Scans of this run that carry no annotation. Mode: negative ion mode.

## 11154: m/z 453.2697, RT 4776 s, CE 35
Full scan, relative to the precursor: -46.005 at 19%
S (above 40% of base peak): 407.4590
W (below 10%): 435.1170 409.3827 174.8659

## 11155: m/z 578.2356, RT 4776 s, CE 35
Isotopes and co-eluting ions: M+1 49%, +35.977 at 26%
S (above 40% of base peak): 515.1885 489.3334 406.3154
M (10-40%): 559.4652 556.0026 546.3333 537.5012 534.4049 532.0628 517.4092 488.0768 482.1193 477.3815 403.2814 384.4044 380.0481 361.2208 309.3058 285.0438 261.0170 219.8084 201.9723
W (below 10%): 556.8448 545.2315 543.9277 532.8660 474.4004 416.4158 366.3992 354.0137 297.1291 217.8187 217.1119

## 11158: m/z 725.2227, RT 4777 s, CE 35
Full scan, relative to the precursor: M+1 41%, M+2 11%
S (above 40% of base peak): 531.3068
W (below 10%): 549.3022 517.2261 487.3976 369.1599

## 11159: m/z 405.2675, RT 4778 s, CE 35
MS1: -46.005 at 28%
S (above 40% of base peak): 359.1946
M (10-40%): 387.3096 373.2759 341.4078
W (below 10%): 361.2929

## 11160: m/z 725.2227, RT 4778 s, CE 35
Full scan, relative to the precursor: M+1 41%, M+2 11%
S (above 40% of base peak): 532.2283 531.2453
W (below 10%): 553.3498 549.3300 518.4031 517.2959 391.4034 369.3038 255.1395

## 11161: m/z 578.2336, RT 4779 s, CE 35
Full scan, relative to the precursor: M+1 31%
S (above 40% of base peak): 569.6309 563.2608 560.5014 536.6454 534.2326 531.5320 508.5751 440.3163 281.9840 277.3399
M (10-40%): 542.4636 540.1683 533.5258 515.5558 505.9003 504.5481 476.1505 474.4403 464.3356 433.4875 425.3391 408.3681 382.3334 366.0506 324.8141 273.1522 219.8864 171.9614
W (below 10%): 551.6808 517.4439 470.6855 341.4065 315.7988

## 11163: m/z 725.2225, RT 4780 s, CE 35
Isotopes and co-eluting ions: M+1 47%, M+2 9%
S (above 40% of base peak): 532.3039 531.2103
W (below 10%): 549.2105 518.3564 517.1937

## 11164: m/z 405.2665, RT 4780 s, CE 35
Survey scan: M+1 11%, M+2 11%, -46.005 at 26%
S (above 40% of base peak): 359.3040
M (10-40%): 373.3713 341.3283
W (below 10%): 389.1600 369.3962 361.2327

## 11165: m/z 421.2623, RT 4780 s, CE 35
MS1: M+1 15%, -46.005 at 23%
S (above 40% of base peak): 375.0691 357.3476 339.3175 325.3553
M (10-40%): 403.3686 397.9550 385.1830 377.2999
W (below 10%): 407.0506 405.2755 402.7470 381.7171 373.1086 365.3557 343.4091 341.2808 301.3138 269.1313 257.2039 255.2746 241.0634 227.1645 190.9605 162.9838 127.0015

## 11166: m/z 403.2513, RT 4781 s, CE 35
S (above 40% of base peak): 371.2513
M (10-40%): 357.3520 339.3614 328.3390
W (below 10%): 388.2553 387.4742 385.2805 359.1828 356.6662 327.4005 192.9464

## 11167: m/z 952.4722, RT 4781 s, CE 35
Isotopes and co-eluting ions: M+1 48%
S (above 40% of base peak): 832.1699 814.4122 306.0723
M (10-40%): 934.4915 908.4783 831.0284 825.4755 800.2737 788.3403 676.1863 645.4966
W (below 10%): 935.4233 890.6031 854.9189 832.9009 813.3090 805.3724 797.7781 789.3687 787.4426 776.0485 746.1589 744.5618 734.3671 694.4677 675.3073 642.2892 640.4486 624.5179 623.0319 617.3726 615.4080 600.9335 596.3672 490.2745 288.1326

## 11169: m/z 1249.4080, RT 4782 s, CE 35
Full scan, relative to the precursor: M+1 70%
S (above 40% of base peak): 1129.2563 937.3761
M (10-40%): 1111.3167 1085.4189 965.2952 773.2993 625.2408 503.2397
W (below 10%): 1166.7197 1110.5435 1083.5575 1070.4067 1030.4425 1009.3682 991.2505 947.6216 946.8375 933.2560 923.4097 906.1923 858.9556 817.0117 787.1934

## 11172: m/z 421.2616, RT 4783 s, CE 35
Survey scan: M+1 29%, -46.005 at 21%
S (above 40% of base peak): 357.2550
M (10-40%): 403.1873 377.1845 375.2667 339.2417 325.2678
W (below 10%): 394.8259 345.2940 337.9037 336.1604 318.2133 317.0960 293.9674 293.1042 271.9642 267.0764 236.7589 215.1890 164.1131

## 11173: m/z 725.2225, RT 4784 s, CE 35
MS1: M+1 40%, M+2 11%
S (above 40% of base peak): 533.2979 532.2976
M (10-40%): 531.2678
W (below 10%): 554.3544 551.3420 550.4272 549.5947 519.3858 518.2756 517.2997 488.4562 371.1873

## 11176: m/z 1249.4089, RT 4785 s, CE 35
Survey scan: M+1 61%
S (above 40% of base peak): 1129.3191 1111.2617 937.3777
M (10-40%): 1085.3066 991.2280 936.6884 923.6841 817.3721 625.2649
W (below 10%): 1230.3674 1200.3622 1188.6647 1179.8208 1166.8209 1109.7983 1100.6305 1097.4958 1083.6165 1067.5129 1057.2400 1056.2274 1002.1162 965.3733 946.9537 921.3309 919.1672 902.9459 893.2854 799.4410 773.3782 772.3452 771.3070 745.3090 733.9453 505.2256 503.1497

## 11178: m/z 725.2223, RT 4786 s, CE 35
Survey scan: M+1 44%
S (above 40% of base peak): 532.2697
M (10-40%): 533.3256 531.2696 518.2357
W (below 10%): 551.2906 550.3066 517.4682 448.3072

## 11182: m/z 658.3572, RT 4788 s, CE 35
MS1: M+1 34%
S (above 40% of base peak): 612.8248 611.9861 566.1808
M (10-40%): 644.4536 640.5466 638.0125 613.8162 600.3535 573.6050 463.1206 419.3658 379.1133 322.2537 193.9233
W (below 10%): 631.1519 583.5383 574.4557 433.3570 310.2452 218.9393

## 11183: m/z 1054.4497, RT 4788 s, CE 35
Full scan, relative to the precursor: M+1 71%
S (above 40% of base peak): 796.1776 752.4858 538.3306
M (10-40%): 1036.8967 1036.2744 954.7867 916.1073 778.1522 504.2585 486.3489
W (below 10%): 1032.1127 1020.4014 1009.8661 993.5186 992.1472 964.4631 950.5543 816.7520 807.3878 805.0125 780.3340 744.6253 711.3589 667.3452 659.0397 656.2718 536.3936 520.2061 495.4289 468.1797 451.9677 399.4498 372.0766 330.3889 308.0294

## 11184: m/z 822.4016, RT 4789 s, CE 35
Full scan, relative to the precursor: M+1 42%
S (above 40% of base peak): 804.4103 272.0244
M (10-40%): 803.3525 778.0862 776.3868 708.4422 693.4313 688.7832 670.4129 567.4575 562.1700 549.4694 515.8226 503.6555 480.5071 472.5111 357.1660 305.9379 254.1499
W (below 10%): 787.1620 785.7296 758.5071 738.2410 720.4323 696.3493 677.8964 624.6230 588.3441 581.4700 525.6523 492.5627 477.1871 448.2449 418.2600 408.2934 259.8386

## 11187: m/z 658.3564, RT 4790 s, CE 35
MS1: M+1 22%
S (above 40% of base peak): 640.2946 622.0982 614.2862 612.2073 590.2578 504.6014 476.5762 462.2132
M (10-40%): 641.6877 621.3994 597.3873 594.9232 573.9673 531.1804 507.4583 426.0945 379.1857 350.1997 341.1374 308.8125 271.3397
W (below 10%): 639.2079 336.2742

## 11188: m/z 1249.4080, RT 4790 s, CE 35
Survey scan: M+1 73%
S (above 40% of base peak): 1111.3438
W (below 10%): 1130.3214 1129.3016 1112.5583 1085.4462 938.3357 937.4265 787.4136 625.3652 503.3223

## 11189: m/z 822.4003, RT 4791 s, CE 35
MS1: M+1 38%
S (above 40% of base peak): 804.5079 803.7966 776.2685 503.4699 306.3481 288.1537 272.1307 254.0389
M (10-40%): 788.5009 778.3273 758.6246 702.4128 696.5040 693.6952 668.5826 655.4797 640.0279 636.5750 631.6852 585.3654 556.5200 549.3765 523.3481 521.5751 502.2951 492.3627 479.3852 476.3409 474.3600 432.3366 420.4789 418.1078 405.6696 374.8740 366.3227 349.9477

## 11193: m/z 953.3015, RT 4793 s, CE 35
S (above 40% of base peak): 833.3160
M (10-40%): 815.4543 814.2629 789.3774
W (below 10%): 909.3904 832.7106 800.4029 787.4301 306.0574

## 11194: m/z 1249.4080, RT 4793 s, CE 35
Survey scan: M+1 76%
S (above 40% of base peak): 1111.3529
W (below 10%): 1129.2322 1112.3984 1085.4834 937.2417 625.3823

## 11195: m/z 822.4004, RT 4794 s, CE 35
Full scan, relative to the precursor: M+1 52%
S (above 40% of base peak): 805.4723 776.6148 352.2280 253.9644
M (10-40%): 806.4538 795.5330 778.7001 777.5054 745.2253 732.6700 710.9440 694.4528 691.3548 653.6704 652.6336 637.0770 607.9067 585.1846 568.5615 567.2120 550.2618 546.1776 543.8467 522.3506 520.0453 515.5540 503.7231 490.3956 445.8866 419.1781 398.3268 363.1896 353.3358 307.2811 288.1209 272.1535

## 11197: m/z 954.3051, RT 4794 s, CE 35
S (above 40% of base peak): 834.2021 833.2011 476.3998
M (10-40%): 816.2440 815.2957 789.3439
W (below 10%): 910.0331 909.2108 893.6076 790.3995 306.1226 279.3185

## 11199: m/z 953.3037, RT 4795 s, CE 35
S (above 40% of base peak): 833.1810
M (10-40%): 815.2546 789.4009
W (below 10%): 934.7952 814.5438 800.3456 306.2028

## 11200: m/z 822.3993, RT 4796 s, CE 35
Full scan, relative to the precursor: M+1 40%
S (above 40% of base peak): 805.4884 804.5070 254.0436
M (10-40%): 787.4261 776.6979 760.5922 751.2773 744.7913 732.6268 695.4651 693.5067 655.3530 635.5385 605.6059 574.2531 563.4449 549.4409 531.4100 521.3680 515.3573 503.4974 466.4568 373.1357 363.1310 305.9823 288.1403 272.2053 255.2178
W (below 10%): 785.2687 778.0789 763.4952 741.7120 645.2357 629.0135 568.3036 448.4478

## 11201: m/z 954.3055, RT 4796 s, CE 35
S (above 40% of base peak): 834.1603 833.1708 476.3227
M (10-40%): 816.3299 815.2725 790.4748 789.2712
W (below 10%): 909.3602 801.3865 306.1985 279.2589

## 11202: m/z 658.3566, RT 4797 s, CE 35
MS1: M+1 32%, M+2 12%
S (above 40% of base peak): 641.6219 619.4835 613.2827 598.3741 597.3040 532.3780 379.1655
M (10-40%): 637.2379 614.6747 599.1307 574.9151 574.2896 563.5399 539.6646 529.4423 524.4667 446.4820 413.1147 366.0813 336.2494 279.1599
W (below 10%): 631.1893 615.2839 530.6110 476.6561 455.3552

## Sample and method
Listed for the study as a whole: Petroselinum crispum, blank sample
Acquired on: LTQ-FT (Thermo Fisher Scientific)
Sample: organism: Petroselinum crispum; treatment: cultivation shelf grown; tissue: root
Title: LC-MS analysis of parsley
